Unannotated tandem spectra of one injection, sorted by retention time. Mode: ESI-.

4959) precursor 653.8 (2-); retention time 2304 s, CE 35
553.1;100
596.4;82
562.0;70
645.0;60
495.5;41
544.0;35
597.0;34
504.4;20
636.1;19
587.7;13

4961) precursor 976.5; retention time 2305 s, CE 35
946.6;100
958.6;36
928.6;10
847.7;6
778.7;4
940.5;2
830.6;2

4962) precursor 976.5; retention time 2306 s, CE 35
946.6;100
947.6;58
958.6;37
959.6;21
928.6;12
929.6;7
847.6;7
778.6;3
848.7;2
940.5;2

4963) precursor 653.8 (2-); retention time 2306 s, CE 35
553.0;100
596.4;95
645.1;67
561.8;47
597.0;43
495.5;42
636.1;21
639.0;20
543.9;18
562.5;17

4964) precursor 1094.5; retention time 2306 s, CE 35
1077.6;100
1076.6;51
1059.6;31
1058.6;14
1060.6;11
1078.6;6
962.7;4
1041.8;3
962.1;2
1073.8;2

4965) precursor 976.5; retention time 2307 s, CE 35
947.7;100
948.7;46
959.5;43
960.6;20
929.5;13
947.0;9
930.6;6
848.5;6
779.6;2
831.6;2

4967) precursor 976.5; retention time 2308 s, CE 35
946.6;100
958.6;36
928.6;11
847.6;7
778.6;3
940.6;2
830.5;2

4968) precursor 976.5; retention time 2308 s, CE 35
946.6;100
947.6;59
958.6;37
959.5;21
928.6;11
847.6;7
929.6;6
778.6;4
848.6;3
940.6;2

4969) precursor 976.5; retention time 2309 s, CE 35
947.6;100
948.6;40
959.6;37
960.6;18
929.5;11
930.6;5
848.7;4
848.1;2
849.6;2
941.6;2

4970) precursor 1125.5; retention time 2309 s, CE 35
1107.5;100
1089.5;24
992.5;23
1010.4;18
991.7;8
1106.9;8
1071.4;4
974.4;3
655.4;2
948.6;2

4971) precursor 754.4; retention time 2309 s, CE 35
737.5;100
711.5;35
608.4;7
736.7;7
625.4;6
656.4;5
719.5;4
527.4;2
582.5;2
693.4;2

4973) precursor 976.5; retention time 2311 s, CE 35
946.6;100
947.7;64
958.6;39
959.6;23
928.6;10
847.6;7
929.7;6
848.6;4
778.6;3
779.7;2

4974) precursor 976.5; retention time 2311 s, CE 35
947.6;100
959.5;38
948.6;32
960.6;14
929.6;11
848.6;5
930.7;4
849.7;1
779.6;1
941.6;1

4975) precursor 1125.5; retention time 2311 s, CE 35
1107.4;100
1089.5;25
992.6;25
1010.6;11
991.6;6
1009.6;3
750.6;2
1035.1;2
962.9;1
1071.5;1

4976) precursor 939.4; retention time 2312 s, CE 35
810.5;100
922.5;43
824.5;36
500.3;32
921.4;31
723.4;14
774.4;13
793.5;13
371.3;10
792.5;10

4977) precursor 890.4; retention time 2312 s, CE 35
846.5;100
802.4;22
782.4;12
826.6;8
845.9;5
738.4;4
828.4;2
872.5;2
642.4;1

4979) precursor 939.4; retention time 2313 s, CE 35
810.4;100
922.6;39
824.6;30
500.4;30
921.4;29
723.4;12
774.4;12
371.3;11
792.4;10
793.5;10

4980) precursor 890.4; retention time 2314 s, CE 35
846.4;100
802.6;27
782.5;9
826.4;9
738.5;3
872.5;2
828.5;1
642.4;1

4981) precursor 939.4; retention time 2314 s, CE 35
810.5;100
922.5;52
811.6;40
500.4;32
824.5;31
921.4;25
923.5;19
825.5;16
793.5;13
371.2;12

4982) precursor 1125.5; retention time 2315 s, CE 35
1107.5;100
992.6;23
1089.7;20
1010.6;19
1106.7;17
991.5;8
1089.0;7
1009.9;4
962.8;3
1071.9;2

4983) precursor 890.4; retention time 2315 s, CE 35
847.5;100
846.4;86
803.4;20
802.4;15
782.6;10
783.5;9
827.5;8
826.4;5
873.4;3
829.2;3

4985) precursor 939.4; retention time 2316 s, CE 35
810.5;100
922.5;43
824.4;30
500.3;28
921.4;25
723.4;13
793.5;11
792.5;10
695.5;10
774.4;10

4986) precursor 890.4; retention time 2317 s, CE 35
846.5;100
802.5;22
782.6;9
826.5;7
738.5;2
872.6;2
828.5;1

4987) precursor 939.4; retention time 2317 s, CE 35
810.5;100
922.5;47
811.4;47
500.3;35
921.5;31
824.5;28
923.4;23
793.4;14
825.5;14
774.4;12

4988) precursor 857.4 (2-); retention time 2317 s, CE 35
808.5;100
758.4;93
767.5;75
718.5;72
840.0;56
709.5;56
799.6;38
1293.8;30
1437.9;26
695.5;24

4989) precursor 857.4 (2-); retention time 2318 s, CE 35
758.6;100
808.7;94
767.6;87
718.7;86
840.4;48
709.8;44
799.8;35
695.5;33
839.8;22
1437.7;20

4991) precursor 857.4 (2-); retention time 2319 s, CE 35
808.5;100
758.5;96
718.5;94
767.5;82
840.0;66
709.5;52
1437.8;39
695.6;37
799.5;35
1293.7;26

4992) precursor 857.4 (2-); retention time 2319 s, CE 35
758.7;100
808.7;90
767.7;86
840.1;66
718.5;54
709.7;44
799.7;41
695.6;31
719.1;26
749.8;22

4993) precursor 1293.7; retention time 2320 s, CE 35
1275.6;100
1249.6;73
1276.7;46
1231.6;31
947.6;23
1232.7;21
952.6;13
850.5;11
1147.5;10
1257.6;10

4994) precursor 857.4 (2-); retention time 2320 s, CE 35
758.7;100
718.7;81
767.5;65
840.1;54
809.1;46
808.5;46
709.8;43
768.2;39
799.8;37
695.6;36

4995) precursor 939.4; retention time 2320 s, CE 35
810.5;100
811.5;59
922.5;58
824.5;41
500.3;38
921.5;31
923.6;29
825.5;15
793.5;14
723.4;13

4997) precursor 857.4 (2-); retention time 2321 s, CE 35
758.4;100
808.6;95
767.5;91
718.5;85
709.5;54
839.9;52
1437.8;34
749.7;34
695.6;33
799.4;32

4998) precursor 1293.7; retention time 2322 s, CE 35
1275.6;100
1249.6;81
1276.7;46
1231.7;34
947.5;26
1232.7;23
1257.6;11
850.6;10
1103.7;10
1147.6;9

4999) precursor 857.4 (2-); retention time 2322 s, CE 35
758.6;100
767.6;92
808.7;82
718.5;57
709.7;51
839.9;42
695.6;33
719.1;29
840.5;26
799.5;25

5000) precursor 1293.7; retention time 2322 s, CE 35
1276.6;100
1275.6;99
1249.6;71
1250.8;39
1232.6;35
1231.6;26
947.6;24
1277.6;24
1258.6;14
1233.7;13

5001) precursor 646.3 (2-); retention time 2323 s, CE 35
624.6;100
615.7;30
637.7;22
531.5;10
509.4;8
616.6;5
629.0;4
947.5;3
850.6;3
500.6;2

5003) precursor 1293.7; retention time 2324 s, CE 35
1275.6;100
1249.7;70
1276.7;49
1231.6;39
1232.6;20
947.7;17
1257.6;12
952.5;11
850.5;11
929.5;9

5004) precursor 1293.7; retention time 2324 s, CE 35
1275.6;100
1276.7;99
1249.6;67
1250.7;39
1232.6;31
1231.7;30
1277.7;25
947.6;22
850.5;14
952.5;13

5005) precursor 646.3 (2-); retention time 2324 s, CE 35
624.4;100
625.1;48
615.7;40
637.6;33
509.5;16
531.4;12
616.5;10
947.4;8
629.1;7
532.0;6

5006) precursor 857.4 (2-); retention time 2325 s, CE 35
758.7;100
808.7;95
767.7;94
718.7;85
709.9;47
840.0;38
695.7;37
799.7;34
840.7;27
1437.7;22

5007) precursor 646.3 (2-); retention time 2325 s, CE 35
624.6;100
615.7;27
638.1;20
637.4;17
531.5;12
509.6;12
616.6;12
625.5;10
947.5;4
629.2;3

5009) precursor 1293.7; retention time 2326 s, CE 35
1275.6;100
1276.6;94
1249.7;64
1250.7;41
1232.6;38
1277.6;32
1231.6;28
947.5;26
1258.6;14
1233.6;13

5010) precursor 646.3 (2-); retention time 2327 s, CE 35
624.6;100
615.7;35
637.6;27
531.6;14
509.3;8
616.6;6
947.5;4
850.5;3
628.8;3
510.0;3

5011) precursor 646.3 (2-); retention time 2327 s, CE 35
624.7;100
637.7;38
616.1;25
531.6;13
615.4;12
509.5;11
625.5;10
638.5;4
628.8;4
947.5;3

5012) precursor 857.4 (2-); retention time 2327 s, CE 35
758.7;100
767.7;89
808.7;87
718.7;75
709.6;41
695.7;36
840.6;34
840.0;31
799.7;27
1437.7;20

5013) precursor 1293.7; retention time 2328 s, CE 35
1276.7;100
1277.6;62
1250.7;51
1232.6;25
1233.6;21
1251.7;18
948.6;14
1278.7;12
1258.7;10
1148.6;9

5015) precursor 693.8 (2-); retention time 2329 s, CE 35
645.1;100
636.3;63
1290.6;54
1308.6;45
552.8;44
1309.7;30
1291.6;28
685.0;21
544.1;17
637.0;13

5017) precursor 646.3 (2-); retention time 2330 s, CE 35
624.7;100
637.8;54
615.8;31
625.6;12
531.5;11
509.5;11
616.6;10
629.0;6
638.5;6
482.0;3

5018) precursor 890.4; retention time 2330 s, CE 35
846.4;100
847.4;66
802.4;21
803.5;16
782.5;8
826.5;8
783.6;7
827.5;4
739.6;2
738.5;2

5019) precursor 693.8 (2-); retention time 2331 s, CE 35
645.1;100
636.3;44
553.0;41
1308.6;38
685.0;37
1290.6;37
1291.6;27
1309.6;23
637.0;16
544.1;11

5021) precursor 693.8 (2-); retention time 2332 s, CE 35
645.1;100
636.3;53
1308.6;48
1290.6;46
553.0;43
1291.6;26
684.8;21
1309.7;21
1106.5;11
1272.6;11

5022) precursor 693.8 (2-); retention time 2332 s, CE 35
644.9;100
1290.6;75
1308.6;74
553.1;71
645.6;68
684.9;60
636.3;57
1291.6;48
1309.6;40
637.0;30

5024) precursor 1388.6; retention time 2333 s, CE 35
1290.6;100
1371.5;78
1106.6;41
1370.5;32
1272.6;29
1273.6;24
1124.6;15
1088.5;14
1089.5;10
1255.7;7

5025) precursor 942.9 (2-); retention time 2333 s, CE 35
928.0;100
919.1;62
859.1;61
844.1;45
841.5;31
849.9;23
924.9;22
850.6;14
790.4;14
925.6;12

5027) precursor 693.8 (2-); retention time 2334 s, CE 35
645.1;100
636.3;52
1290.6;51
1308.6;51
552.8;33
1291.6;32
684.9;25
1309.7;22
1106.5;16
637.0;13

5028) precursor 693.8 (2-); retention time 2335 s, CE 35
645.1;100
685.0;54
636.2;53
553.1;48
1308.6;40
1291.6;34
1290.6;33
1309.7;27
637.0;22
646.0;10

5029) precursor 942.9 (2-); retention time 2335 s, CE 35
859.2;100
919.2;88
927.9;81
928.6;64
844.3;51
850.2;46
925.2;34
841.3;31
842.0;21
790.6;20

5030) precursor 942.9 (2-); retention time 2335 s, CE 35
928.0;100
919.1;71
859.0;67
844.1;57
850.2;42
841.7;36
925.2;34
859.6;16
774.6;15
835.1;15

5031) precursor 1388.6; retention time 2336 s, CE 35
1290.6;100
1371.6;75
1106.5;41
1370.7;31
1272.6;30
1273.6;21
1088.6;13
1124.5;12
1353.5;7
1089.6;7

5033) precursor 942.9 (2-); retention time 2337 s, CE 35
927.9;100
859.0;81
844.2;61
918.9;51
925.2;46
850.2;45
841.5;41
919.6;40
928.6;29
790.5;27

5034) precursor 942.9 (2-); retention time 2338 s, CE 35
859.2;100
927.9;93
919.3;80
844.2;50
850.1;49
928.6;48
925.2;34
841.3;33
790.6;15
851.2;12

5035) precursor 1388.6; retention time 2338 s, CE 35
1290.7;100
1371.6;63
1106.5;43
1370.6;40
1272.6;27
1273.5;20
1088.5;16
1124.5;13
1089.5;9
1255.6;8

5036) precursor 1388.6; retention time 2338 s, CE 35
1290.6;100
1371.6;89
1106.6;41
1370.5;31
1272.6;29
1273.6;22
1291.7;20
1372.6;17
1124.5;15
1088.6;15

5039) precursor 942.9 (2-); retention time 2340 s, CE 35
859.2;100
927.9;87
919.3;87
844.2;62
850.2;59
928.5;58
841.4;49
925.2;49
835.1;22
842.2;18

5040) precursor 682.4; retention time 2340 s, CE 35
664.4;100
567.5;72
549.5;24
323.2;19
646.4;15
436.3;12
665.4;8
621.4;5
531.4;5
628.4;4

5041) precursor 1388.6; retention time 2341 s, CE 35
1290.6;100
1371.5;82
1106.6;37
1370.5;29
1291.7;27
1272.6;27
1273.6;25
1372.6;23
1088.6;14
1124.6;14

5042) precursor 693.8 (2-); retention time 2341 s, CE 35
645.1;100
636.5;64
685.1;62
553.0;47
1308.7;39
1290.6;36
1291.6;26
1309.6;25
1292.6;15
646.0;11

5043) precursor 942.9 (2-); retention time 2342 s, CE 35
850.4;100
928.7;80
919.3;80
927.9;74
858.9;61
859.8;53
844.2;51
925.4;45
842.1;41
926.1;35

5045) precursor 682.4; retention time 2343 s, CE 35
664.4;100
567.4;80
549.4;28
323.3;17
646.4;15
436.5;8
665.5;8
621.4;5
531.4;4
440.4;4

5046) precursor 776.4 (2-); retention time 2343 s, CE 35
695.4;100
727.5;55
686.5;44
718.5;33
646.6;28
1293.8;26
682.5;24
722.4;23
731.5;23
1437.7;13

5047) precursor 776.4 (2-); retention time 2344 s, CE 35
695.6;100
727.5;32
686.7;31
646.7;24
718.6;23
728.1;21
731.5;20
682.7;19
722.7;17
1293.6;14

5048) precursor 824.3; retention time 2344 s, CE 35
726.4;100
543.4;2
573.5;2
419.4;2
806.5;2
696.4;1

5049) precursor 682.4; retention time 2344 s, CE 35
664.5;100
567.5;76
665.4;56
568.4;36
549.4;23
323.3;15
646.4;13
550.5;12
436.3;9
647.4;8

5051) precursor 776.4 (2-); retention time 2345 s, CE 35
695.4;100
727.5;68
686.5;59
646.5;47
1293.7;35
682.5;34
731.5;33
718.5;30
722.3;21
1311.8;20

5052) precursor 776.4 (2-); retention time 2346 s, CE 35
695.6;100
727.7;51
686.7;37
646.6;27
731.6;23
718.7;22
722.7;21
1293.7;16
758.8;13
1294.8;10

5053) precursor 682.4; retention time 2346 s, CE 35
664.4;100
567.5;80
549.4;30
323.2;15
646.5;14
665.4;10
436.5;8
628.4;5
531.4;5
621.2;5

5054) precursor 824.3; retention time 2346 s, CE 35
726.5;100
573.4;3
543.5;2
696.4;2
806.5;2
419.4;2

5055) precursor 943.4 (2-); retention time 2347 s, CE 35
850.7;100
925.7;67
919.7;37
859.6;26
833.0;16
841.6;14
861.4;9
1409.6;9
934.5;8
928.3;8

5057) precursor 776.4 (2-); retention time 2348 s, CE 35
695.5;100
727.5;60
686.4;45
646.5;40
718.5;30
731.4;28
1293.7;26
722.5;25
682.6;23
758.7;20

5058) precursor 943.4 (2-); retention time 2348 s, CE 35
850.4;100
925.4;77
919.5;47
832.9;25
859.4;24
1409.6;17
841.6;17
835.5;10
927.4;10
861.4;10

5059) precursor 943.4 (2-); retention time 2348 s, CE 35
850.7;100
925.7;73
833.1;21
919.5;20
920.1;19
859.4;17
934.7;11
860.0;10
1409.6;10
841.5;9

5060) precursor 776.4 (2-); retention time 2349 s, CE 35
695.6;100
727.7;55
686.6;32
646.7;30
731.6;21
1293.8;19
682.7;18
719.1;16
722.5;16
718.5;14

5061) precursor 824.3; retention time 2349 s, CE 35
726.4;100
573.4;3
543.3;2
696.5;1
419.4;1
806.5;1

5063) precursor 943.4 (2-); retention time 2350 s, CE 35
850.5;100
925.5;68
919.5;39
859.4;28
832.9;25
841.6;17
1409.6;16
861.4;10
927.4;9
441.2;7

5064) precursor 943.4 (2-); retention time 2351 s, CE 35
850.7;100
926.2;41
925.5;36
919.8;30
934.5;19
841.8;14
832.9;13
859.5;12
860.1;11
851.5;11

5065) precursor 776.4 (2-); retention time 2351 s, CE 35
695.7;100
728.1;33
727.5;27
687.1;23
731.7;23
646.8;22
722.7;19
686.5;17
682.8;15
1293.8;14

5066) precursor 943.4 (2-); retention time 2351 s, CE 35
851.6;100
926.6;92
851.0;87
920.4;54
860.3;46
926.0;37
935.2;31
833.7;29
842.6;17
862.4;13

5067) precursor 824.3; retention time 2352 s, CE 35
726.4;100
727.4;40
573.3;4
696.4;2
543.3;2
419.3;2
806.4;1
574.4;1

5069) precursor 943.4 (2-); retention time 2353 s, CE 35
850.4;100
925.5;86
919.5;49
859.5;30
833.0;26
1409.6;21
841.6;15
861.5;13
927.4;10
441.3;9

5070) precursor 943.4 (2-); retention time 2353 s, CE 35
850.7;100
926.2;45
925.5;38
919.8;34
859.7;32
934.7;29
833.2;19
851.5;14
841.7;11
1410.7;9

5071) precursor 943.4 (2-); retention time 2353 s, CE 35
851.3;100
926.5;68
920.4;31
860.3;26
927.1;19
935.4;16
833.8;15
852.0;14
842.4;12
862.4;11

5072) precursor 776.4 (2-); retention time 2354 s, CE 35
695.7;100
727.7;58
686.6;32
646.7;19
732.2;17
682.7;16
696.5;14
718.4;14
722.7;13
1293.8;13

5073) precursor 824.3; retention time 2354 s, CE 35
726.4;100
727.5;49
573.4;4
696.5;3
543.4;2
806.3;2
323.4;1
556.4;1
708.6;1

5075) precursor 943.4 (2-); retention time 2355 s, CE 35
925.7;100
850.5;91
851.1;83
919.8;53
934.6;38
859.7;37
833.2;28
926.5;23
841.8;21
861.7;19

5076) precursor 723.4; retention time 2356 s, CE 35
438.2;100
705.4;99
706.4;87
688.5;86
495.5;47
608.4;40
341.3;40
648.4;38
284.2;32
381.3;17

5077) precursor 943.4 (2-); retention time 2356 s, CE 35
926.3;100
850.9;88
851.7;72
935.1;42
860.0;27
920.6;27
920.0;23
927.2;20
862.2;18
833.4;16

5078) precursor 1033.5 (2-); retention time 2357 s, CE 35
943.7;100
952.3;7
934.6;7
871.6;7
988.4;6
913.5;5
907.7;5
989.1;3
953.0;2
964.7;2

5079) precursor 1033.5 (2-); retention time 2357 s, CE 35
943.5;100
934.6;11
952.4;9
907.6;6
988.6;5
913.5;5
871.6;5
979.6;2
904.5;2
1003.8;1

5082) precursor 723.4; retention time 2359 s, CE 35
705.4;100
706.5;87
688.4;83
438.2;79
495.2;45
608.4;40
341.3;35
284.2;22
381.4;20
648.4;19

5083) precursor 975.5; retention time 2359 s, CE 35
957.4;100
784.5;45
704.5;15
958.5;9
802.4;7
940.6;6
933.5;5
573.5;4
586.4;4
915.6;4

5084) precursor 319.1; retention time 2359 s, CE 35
114.0;100
275.2;46
213.2;36
204.0;31
259.1;8
301.1;4
169.0;4
216.1;4
277.2;3
223.2;2

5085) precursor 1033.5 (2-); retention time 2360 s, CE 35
943.5;100
1994.6;73
944.1;35
934.8;11
913.6;9
871.6;8
952.4;4
907.6;3
953.1;3
988.7;3

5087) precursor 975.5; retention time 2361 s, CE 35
957.4;100
784.5;46
704.5;16
958.6;9
802.4;7
940.6;6
573.5;5
933.6;4
586.4;3
915.6;3

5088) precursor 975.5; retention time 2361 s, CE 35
957.5;100
958.5;59
784.4;41
785.5;20
704.5;18
802.4;7
940.4;6
705.6;6
573.4;5
959.6;5

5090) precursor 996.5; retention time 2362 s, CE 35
867.6;100
849.5;65
979.5;58
978.7;22
583.3;18
339.3;14
752.5;13
454.3;10
436.2;7
977.7;6

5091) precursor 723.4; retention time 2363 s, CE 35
688.5;100
705.4;96
706.4;92
438.3;89
495.4;42
608.5;42
341.2;38
284.1;37
648.5;31
403.2;20

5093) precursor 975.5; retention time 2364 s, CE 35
957.5;100
784.4;52
704.5;19
802.3;9
958.5;9
940.6;6
573.5;5
933.6;5
915.6;3
810.5;2

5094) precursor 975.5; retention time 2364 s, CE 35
957.5;100
958.5;53
784.4;47
785.4;21
704.5;17
802.4;6
705.4;6
573.4;6
940.5;5
933.5;4

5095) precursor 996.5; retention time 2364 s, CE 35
867.6;100
849.5;70
979.5;64
339.3;15
978.5;14
454.4;13
583.5;12
752.6;12
436.3;5
566.3;4

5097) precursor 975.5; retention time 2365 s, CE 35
958.5;100
959.5;61
785.5;36
786.4;23
705.4;15
784.6;11
803.4;6
934.5;6
706.4;5
941.4;4

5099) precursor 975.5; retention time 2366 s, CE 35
957.5;100
958.5;51
784.4;45
785.4;18
704.5;16
705.6;6
940.5;5
802.5;5
573.4;5
933.5;5

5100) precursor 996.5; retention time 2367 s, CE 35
867.5;100
979.6;69
849.5;57
583.4;21
978.5;18
752.5;15
339.3;13
454.4;12
436.4;7
850.6;5

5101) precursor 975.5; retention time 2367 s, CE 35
958.5;100
959.5;53
785.5;32
786.4;18
705.5;13
784.6;11
706.5;7
803.5;6
704.5;5
960.5;4

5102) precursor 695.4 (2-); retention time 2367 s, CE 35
1293.7;100
646.4;63
1275.6;31
1311.8;30
637.4;25
677.8;24
1294.7;23
1276.7;19
647.1;12
685.6;11

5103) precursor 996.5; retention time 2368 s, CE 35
867.5;100
979.5;75
849.5;73
868.6;55
850.5;40
980.6;35
583.4;19
978.6;17
752.5;17
339.3;13

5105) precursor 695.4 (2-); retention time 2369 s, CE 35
1293.7;100
646.6;87
1275.7;47
677.9;37
1311.8;32
1276.9;31
1294.8;31
637.2;29
645.9;22
678.5;18

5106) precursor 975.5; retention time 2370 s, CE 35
958.5;100
959.5;54
785.4;39
786.6;15
705.4;12
784.6;10
803.4;6
934.5;5
941.5;5
704.5;4

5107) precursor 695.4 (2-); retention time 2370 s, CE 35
646.6;100
1293.8;80
677.9;37
1294.7;37
637.7;29
1276.7;29
1311.6;27
678.6;25
1275.7;24
666.6;17

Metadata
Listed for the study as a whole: food metagenome, blank sample
Instrument: LTQ-FT (Thermo Fisher Scientific)
Sample: organism: food metagenome; food: Lactic acid bacteria beverages
Study: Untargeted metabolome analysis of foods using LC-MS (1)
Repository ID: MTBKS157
